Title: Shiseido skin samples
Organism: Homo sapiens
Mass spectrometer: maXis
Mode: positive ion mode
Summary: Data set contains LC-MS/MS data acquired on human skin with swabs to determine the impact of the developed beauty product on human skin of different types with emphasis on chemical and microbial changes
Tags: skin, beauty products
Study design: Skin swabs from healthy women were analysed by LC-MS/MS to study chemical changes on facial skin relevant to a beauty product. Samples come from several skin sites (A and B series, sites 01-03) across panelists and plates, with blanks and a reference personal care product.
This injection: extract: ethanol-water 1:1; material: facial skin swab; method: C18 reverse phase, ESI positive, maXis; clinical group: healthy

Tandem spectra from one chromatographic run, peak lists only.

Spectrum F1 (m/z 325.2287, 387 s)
strong (>30%): 325.2332
medium (5-30%): 323.2575
weak (<5%): 323.2082 313.0223 307.9324 303.1846 283.1630 277.0929 271.0817 266.2525 183.0769 163.1622 144.0989 93.0703

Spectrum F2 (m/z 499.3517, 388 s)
strong (>30%): 499.3592
medium (5-30%): 497.3334
weak (<5%): 497.2605 464.2035 430.7846 361.2087 329.2217 279.2340 218.0997 202.0474 187.1461 182.0645 135.1157 133.0849

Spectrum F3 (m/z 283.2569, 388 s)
strong (>30%): 265.2517 247.2452
medium (5-30%): 266.2537 213.1760 199.1790 195.1762 185.1536 181.1575 171.1348 167.1442 109.0997 95.0854 93.0695 85.0988

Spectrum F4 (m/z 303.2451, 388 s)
strong (>30%): 301.2155 286.2403 285.2378 285.1355 255.2171 247.2402 178.9525 173.1285 163.1467 162.1346 161.0623 111.1157 97.0966 95.0857

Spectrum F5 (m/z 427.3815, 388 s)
strong (>30%): 324.3256
medium (5-30%): 425.2834 411.2246 393.3276 325.3282 273.1503 189.1245
weak (<5%): 424.1792 353.1173 288.1924 284.2754 260.2228 245.1607 240.1163

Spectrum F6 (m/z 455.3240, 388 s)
strong (>30%): 453.3719 453.2997 453.2595 452.3765 451.2520 441.3062 359.8595 339.2203 335.8215 327.1774 296.1653 285.2371 199.1491 189.1144

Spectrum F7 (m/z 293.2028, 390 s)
strong (>30%): 291.1433 289.2386 275.1092 274.2146 253.0515 245.9043 236.1361 227.1295 179.1537 123.1183 97.0644

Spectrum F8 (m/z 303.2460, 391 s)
strong (>30%): 285.2408 211.2043
medium (5-30%): 301.1663 287.2385 286.2805 286.2434 283.1570 229.2136 212.2053 193.1896 109.1004 95.0879
weak (<5%): 284.1527 112.1173

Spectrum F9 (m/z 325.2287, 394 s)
strong (>30%): 325.2308 323.2500 323.1544 315.1500 304.2609 301.1706 277.1006 277.0663 261.0617 235.2044 226.8586 212.1465 159.1108 121.1003

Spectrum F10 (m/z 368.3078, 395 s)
strong (>30%): 322.3116
medium (5-30%): 364.7108 351.1379 350.8967 336.8619 323.3138 321.1123 280.9309 256.8963 254.8811 239.9383 211.2048 193.9472 113.1145

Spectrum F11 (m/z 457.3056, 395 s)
strong (>30%): 457.3123
medium (5-30%): 455.3012 451.2119 439.2039 255.2259
weak (<5%): 433.1972 421.1917 361.8862 320.9726 218.1015 210.1089 205.0371 196.0868 178.9727

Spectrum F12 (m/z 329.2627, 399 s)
strong (>30%): 329.2657 311.2574 237.2220 219.2108 135.1160 121.1011 103.0386
medium (5-30%): 327.1866 311.3165 255.2253 238.2205 237.2601 153.1259 109.0990

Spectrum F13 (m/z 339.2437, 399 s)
strong (>30%): 321.0129 313.1931 284.8488 269.2512 249.2191 113.1319 98.9737
medium (5-30%): 337.2504 336.1516 329.2059 264.8164

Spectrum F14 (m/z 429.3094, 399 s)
strong (>30%): 409.2854 408.9012 397.2643 342.2303 311.3020 309.2359 288.9819 278.9405 252.0806 227.1098 217.1389 189.0445 173.0211 152.0614

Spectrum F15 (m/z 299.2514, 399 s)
strong (>30%): 281.2462 236.8972 225.1915 153.1666 125.0958 109.0983
medium (5-30%): 283.1833 274.9803 264.2384 207.2061 133.0993 123.1159 98.1058 79.0544

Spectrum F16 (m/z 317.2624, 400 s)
strong (>30%): 299.2575 207.2113 95.0836
medium (5-30%): 300.2825 300.2590 297.2376 243.2310 151.1449 150.0600 147.1318 137.1328 112.1186 98.0952 83.0821

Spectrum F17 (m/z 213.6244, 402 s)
strong (>30%): 211.1230 202.1199 185.0349 184.1106 169.1613 167.0219 164.9866 149.1326 149.0129 141.1246 135.1140 98.9732 97.1005 95.0809

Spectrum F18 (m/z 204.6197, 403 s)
strong (>30%): 167.0209 149.0109 131.0005
medium (5-30%): 202.1189 193.1080 163.1438 132.0679 121.0968 116.9802

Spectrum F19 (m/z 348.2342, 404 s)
strong (>30%): 337.1179 330.2018 329.2788 329.1957 329.1712 315.1588 313.2037 312.2609 311.1889 293.1729 223.0594 219.2084 177.1636
medium (5-30%): 306.1311

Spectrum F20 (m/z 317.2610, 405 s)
strong (>30%): 299.2563 225.2190
medium (5-30%): 300.2590 244.2287 225.2643 225.1920 207.2101 151.1527 137.1322 112.1186 111.1148 109.0978 97.1027 95.0878

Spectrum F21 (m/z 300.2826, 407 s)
strong (>30%): 283.2608 282.2772 263.8828 212.8973 166.1602 165.1675 137.1243 109.0974 97.1066
medium (5-30%): 298.3051 252.9346 239.2396 179.1795 95.0845

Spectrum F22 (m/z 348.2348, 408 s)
strong (>30%): 329.1929 311.1832 303.9383 297.1649 293.1705 256.2322 255.2453 243.0683 220.2106 219.2163 159.1110 149.0138 122.1086 121.0313

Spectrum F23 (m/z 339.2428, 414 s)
strong (>30%): 337.2756 337.0986 323.3185 316.1938 315.1462 303.1820 292.1959 259.1710 233.0839 231.0892 217.0327 169.0553 167.0699
medium (5-30%): 260.1251

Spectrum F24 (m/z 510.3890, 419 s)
strong (>30%): 255.2307
medium (5-30%): 494.3718 493.3727 281.2462 256.2333
weak (<5%): 495.3713 303.1874 257.2363 177.1101 133.0836 89.0618

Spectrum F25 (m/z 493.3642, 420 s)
strong (>30%): 255.2305
medium (5-30%): 282.2455 281.2498 269.2471 256.2394 133.0862 89.0620
weak (<5%): 354.8437 333.1879 271.2605 169.1616 109.1031 90.0648 87.0453

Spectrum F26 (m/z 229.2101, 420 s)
strong (>30%): 149.1293 103.0755 85.0628
medium (5-30%): 177.9303

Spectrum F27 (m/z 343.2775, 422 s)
strong (>30%): 343.2737 269.2465 251.2339 233.2265 95.0857
medium (5-30%): 325.2701 294.8333 252.2341 213.1846 163.1480 121.0995 111.0791 96.0898 85.0644

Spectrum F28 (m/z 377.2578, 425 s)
strong (>30%): 377.2625
medium (5-30%): 374.3316 313.2697 287.2318 281.2428 205.1911 181.0009 178.1015 95.0868
weak (<5%): 317.2253

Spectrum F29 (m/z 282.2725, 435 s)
strong (>30%): 265.2512 263.9084 248.2408 247.2415 239.1473 228.7880 226.2112 223.0270 185.1358 177.1668 170.1542 135.1205 111.0791 109.1009

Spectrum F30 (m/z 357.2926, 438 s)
strong (>30%): 355.2536 339.2887 283.2478 265.2533
medium (5-30%): 339.3962 338.8725 266.2532 230.8528 214.1914 151.1535 111.1174 109.1032 95.0779 92.0589

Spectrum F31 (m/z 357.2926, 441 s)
strong (>30%): 339.2880 265.2506 247.2395
medium (5-30%): 340.2941 283.2631 266.2555 248.2462 177.1612 135.1142 121.1018 118.0872 109.1002 95.0855
weak (<5%): 151.1509

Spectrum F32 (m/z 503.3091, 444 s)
strong (>30%): 283.2610
medium (5-30%): 501.3696 500.8181 493.8508 489.3861 479.9590 465.3599 307.2651 303.1649 284.2628 255.1341 251.0914 177.1128 174.0735

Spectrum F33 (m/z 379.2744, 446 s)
strong (>30%): 379.2778
medium (5-30%): 377.2683 355.2071 350.9091 339.1555 338.1761 334.8514 241.0347 237.1816 231.0089 205.0145 203.0155 165.0231 116.0863

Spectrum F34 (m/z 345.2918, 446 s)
strong (>30%): 327.2845 254.2521 253.2516 235.2380
medium (5-30%): 336.8222 325.1997 308.9026 301.1402 225.2482 179.1763 151.1430 141.1635 111.1145 110.1070

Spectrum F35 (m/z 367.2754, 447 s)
strong (>30%): 367.2795
medium (5-30%): 365.3098 345.1708 343.1823 326.2038 325.1594 109.1028 95.0848
weak (<5%): 346.2274 332.8581 306.2480 262.1436 189.0089 165.0194

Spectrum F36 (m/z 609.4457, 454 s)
strong (>30%): 283.2618
medium (5-30%): 284.2645
weak (<5%): 415.3395 177.1097 89.0596

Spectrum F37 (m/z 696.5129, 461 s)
strong (>30%): 309.2758
medium (5-30%): 693.4483 680.5096 679.4882 555.3254 311.2896 310.2817 133.0880 95.0844
weak (<5%): 655.9229 586.9936 562.8639 487.2031 89.0646

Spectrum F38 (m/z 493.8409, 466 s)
strong (>30%): 493.8462 485.3358 463.3514 459.2787 396.8212 328.9907 311.2841 301.8788 283.1700 269.2791 233.0641 210.1238 113.1307 89.0567

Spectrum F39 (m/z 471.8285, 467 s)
strong (>30%): 470.3154 470.2771 469.3543 465.9293 464.3275 425.7273 412.7681 357.3323 344.2512 338.0041 336.1315 230.1630 188.0985 133.0844

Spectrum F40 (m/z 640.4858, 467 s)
strong (>30%): 298.2796 297.2772
medium (5-30%): 623.4666 490.3933 443.2552 368.8749 360.1895 352.2330 311.2941 305.1602 303.1484 184.8923 162.0431 89.0600

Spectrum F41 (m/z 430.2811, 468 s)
strong (>30%): 430.2862
medium (5-30%): 428.2900 427.1670 419.2357 408.8264 399.3231 398.9750 394.2116 300.8784 226.9533 188.1033 163.1493 156.1864 108.0867

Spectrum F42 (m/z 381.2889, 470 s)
strong (>30%): 381.2942
medium (5-30%): 379.2463 361.3088 339.2288 315.2245 291.2866 247.2353 189.0038 179.1104 163.1474

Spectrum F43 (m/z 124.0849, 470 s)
strong (>30%): 124.0864
medium (5-30%): 124.0361
weak (<5%): 124.4384

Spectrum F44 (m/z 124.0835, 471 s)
strong (>30%): 124.0863
medium (5-30%): 124.2245 124.1809 124.0354 123.0924

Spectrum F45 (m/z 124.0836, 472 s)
strong (>30%): 124.0858
weak (<5%): 84.0529

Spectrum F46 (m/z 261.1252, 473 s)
strong (>30%): 243.1086 220.9063 214.9838 135.0903

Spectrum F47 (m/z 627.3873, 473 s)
strong (>30%): 625.4292 624.8380 616.9181 609.5453 446.6997 398.2470 313.2929 311.2921 297.2826 284.3483 233.1591 225.1709 133.0866 95.0805

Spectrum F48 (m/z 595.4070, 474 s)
strong (>30%): 476.0500 425.2632 359.1701 313.3074 312.2956 311.2951 298.2786 297.2764 232.1250 183.2071 175.0893
medium (5-30%): 389.3394 355.3260 189.0779

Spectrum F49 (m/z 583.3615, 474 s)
strong (>30%): 311.2977
medium (5-30%): 581.4063 581.3565 520.4282 503.3048 490.9770 419.2243 389.2982 367.2086 364.4052 312.2928 283.2608 177.1161 99.0787

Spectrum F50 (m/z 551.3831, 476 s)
strong (>30%): 551.3908 529.3776 527.9978 312.2950 311.2918
medium (5-30%): 539.4941 536.9965 499.8915 453.9660 453.8538 361.1567 229.0035 217.0993 89.0575

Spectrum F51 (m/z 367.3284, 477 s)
strong (>30%): 367.3315
medium (5-30%): 365.2481 365.1274 242.1993 219.2136 169.0075 161.1370 147.1132 145.0973 131.0833 125.0613 124.1196 99.1148 81.0667

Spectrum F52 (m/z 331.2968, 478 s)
strong (>30%): 331.2988
medium (5-30%): 329.2250 326.0476 314.2925 313.2874 308.8448 306.9066 285.8137 285.0955 284.7793 277.8075 233.1918 162.9022 146.1030

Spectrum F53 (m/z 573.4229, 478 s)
strong (>30%): 573.4233 571.4174 133.0832
medium (5-30%): 571.9046 507.3163 470.3524 386.3637 371.2259 337.3101 269.8699 255.1632 221.1353 217.1252 177.1134

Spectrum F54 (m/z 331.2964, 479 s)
strong (>30%): 331.2979 329.1887
medium (5-30%): 329.2172 314.2918 303.8232 290.8778 287.1120 249.1061 163.0656

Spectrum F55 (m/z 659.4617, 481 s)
strong (>30%): 659.4711
weak (<5%): 657.4843 656.9538 656.5297 620.6789 598.6649 568.0155 419.2201 367.3496 361.2933 312.2995 177.1168 136.0618 117.9623

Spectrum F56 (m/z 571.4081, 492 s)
strong (>30%): 569.3749 568.3720 528.0284 463.2410 455.3018 425.2484 377.2141 339.3088 337.1593 278.1367 269.2454 261.1433 259.9396 221.1365

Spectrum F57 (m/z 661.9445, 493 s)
strong (>30%): 659.4512 639.3363 600.7260 593.8547 576.3838 484.2789 341.3384 337.3065 327.1749 302.1462 289.1555 283.1749 188.1028 178.9936

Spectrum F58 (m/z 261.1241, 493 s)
strong (>30%): 237.8875

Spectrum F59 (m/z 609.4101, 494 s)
strong (>30%): 609.4113 472.2805 421.2566 386.7157 385.3578 377.2184 341.3366 333.7782 327.2043 289.1559 221.1424 210.1180 133.0862 127.1472

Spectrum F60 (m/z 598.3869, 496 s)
strong (>30%): 595.8907 587.4059 554.8640 533.3917 532.8674 478.2894 411.3623 281.2539 244.1295 207.1620 190.9082 166.0894 89.0588 85.1002
